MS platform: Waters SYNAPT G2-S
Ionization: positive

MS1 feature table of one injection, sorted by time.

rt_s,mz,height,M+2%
830,337.862,2.1e2,-
834,188.938,7.1e2,-
834,234.864,5.9e2,-
834,295.836,5.3e2,-
834,155.959,4.0e2,-
834,197.911,3.9e2,-
834,193.947,3.9e2,-
834,217.860,3.6e2,-
834,412.759,3.0e2,-
834,373.813,2.9e2,-
834,350.891,2.6e2,-
834,339.896,2.5e2,-
834,211.935,2.0e2,-
837,114.972,1.6e3,-
837,135.993,7.8e2,-
837,124.957,7.3e2,-
837,191.932,7.2e2,-
837,367.828,6.0e2,-
837,169.916,3.7e2,-
837,196.410,3.5e2,-
837,248.903,3.3e2,-
837,201.927,3.3e2,-
837,238.935,3.3e2,-
837,128.972,3.0e2,-
837,210.944,2.8e2,-
837,216.934,2.7e2,-
837,228.885,2.3e2,-
842,192.931,5.8e2,-
842,385.844,3.7e2,-
842,303.885,3.2e2,-
842,112.979,3.0e2,-
842,176.934,3.0e2,-
842,189.946,2.9e2,-
842,226.394,2.8e2,-
842,255.944,2.1e2,-
842,178.910,1.8e2,-
842,289.913,1.8e2,-
842,170.993,1.8e2,-
845,262.858,9.2e2,-
845,321.886,5.3e2,-
845,173.931,4.9e2,-
845,210.937,4.1e2,-
845,325.868,3.0e2,-
845,190.955,2.5e2,-
845,322.891,2.4e2,-
845,192.913,2.1e2,-
845,263.874,2.1e2,-
850,276.885,5.0e2,-
850,207.880,2.9e2,-
850,145.106,2.8e2,-
850,348.888,2.8e2,-
850,124.977,2.4e2,-
850,288.914,2.4e2,-
850,227.937,2.0e2,-
853,309.086,4.7e2,-
853,218.911,2.8e2,-
853,285.878,2.2e2,-
858,445.805,4.4e2,-
858,263.903,4.0e2,-
858,247.883,3.5e2,-
858,291.865,3.5e2,-
858,217.894,3.2e2,-
858,193.952,2.4e2,-
858,207.932,2.1e2,-
858,218.871,2.0e2,-
858,115.940,1.6e2,-
858,356.886,1.2e2,-
861,313.882,3.3e2,-
861,295.868,2.3e2,-
861,221.163,2.1e2,-
861,312.848,2.1e2,-
861,228.894,1.7e2,-
861,274.951,1.3e2,-
865,311.836,3.0e2,-
865,267.372,2.7e2,-
865,224.029,1.9e2,-
865,267.914,1.8e2,-
865,125.072,1.8e2,-
865,276.908,1.8e2,-
865,244.919,1.4e2,-
865,365.107,1.4e2,-
873,386.833,2.8e2,-
873,194.008,2.4e2,-
873,308.859,2.0e2,-
877,169.913,1.6e2,-
881,153.920,1.6e2,-
886,201.958,3.4e2,-
886,408.853,1.6e2,-
